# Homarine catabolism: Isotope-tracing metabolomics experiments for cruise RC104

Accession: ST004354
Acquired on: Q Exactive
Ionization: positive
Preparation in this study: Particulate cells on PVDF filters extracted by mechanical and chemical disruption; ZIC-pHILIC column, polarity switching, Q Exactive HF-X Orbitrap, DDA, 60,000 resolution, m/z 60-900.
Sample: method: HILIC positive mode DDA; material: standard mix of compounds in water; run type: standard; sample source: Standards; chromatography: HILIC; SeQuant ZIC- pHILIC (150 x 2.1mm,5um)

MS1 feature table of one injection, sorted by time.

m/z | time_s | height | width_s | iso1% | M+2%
133.097 | 589 | 1.7e4 | 8 | - | -
307.956 | 589 | 1.5e4 | 25 | - | -
221.987 | 589 | 1.4e4 | 25 | - | -
89.071 | 589 | 1.3e4 | 106 | - | -
269.974 | 589 | 1.2e4 | 26 | - | -
200.042 | 589 | 1.2e4 | 26 | - | -
99.092 | 589 | 1.0e4 | 10 | - | -
158.986 | 591 | 2.3e4 | 174 | - | -
137.980 | 591 | 1.9e4 | 34 | - | -
130.134 | 591 | 1.7e4 | 15 | - | -
139.988 | 591 | 1.5e4 | 20 | - | -
390.940 | 591 | 1.1e4 | 14 | - | -
132.073 | 592 | 2.4e4 | 9 | - | -
244.118 | 592 | 2.1e4 | 13 | - | -
439.994 | 592 | 1.5e4 | 8 | - | -
479.093 | 592 | 1.3e4 | 7 | - | -
199.180 | 592 | 1.2e4 | 11 | - | -
242.020 | 592 | 1.1e4 | 18 | - | -
143.102 | 593 | 2.5e4 | 10 | - | -
207.073 | 593 | 2.4e4 | 24 | - | -
215.088 | 593 | 2.4e4 | 11 | - | -
167.049 | 593 | 2.3e4 | 48 | - | -
143.240 | 593 | 2.1e4 | 13 | - | -
98.060 | 593 | 2.0e4 | 15 | - | -
418.952 | 593 | 1.6e4 | 21 | - | -
142.960 | 593 | 1.5e4 | 11 | - | -
184.030 | 594 | 2.6e4 | 8 | - | -
153.090 | 594 | 2.5e4 | 20 | - | -
185.077 | 594 | 2.5e4 | 23 | - | -
245.968 | 594 | 2.0e4 | 40 | - | -
303.959 | 594 | 1.8e4 | 72 | - | -
222.952 | 594 | 1.3e4 | 31 | - | -
141.006 | 595 | 2.2e4 | 11 | - | -
132.122 | 595 | 1.8e4 | 11 | - | -
346.950 | 595 | 1.8e4 | 17 | - | -
113.071 | 595 | 1.7e4 | 14 | - | -
271.008 | 595 | 1.7e4 | 14 | - | -
143.203 | 595 | 1.7e4 | 14 | - | -
131.960 | 595 | 1.7e4 | 11 | - | -
179.074 | 595 | 1.6e4 | 30 | - | -
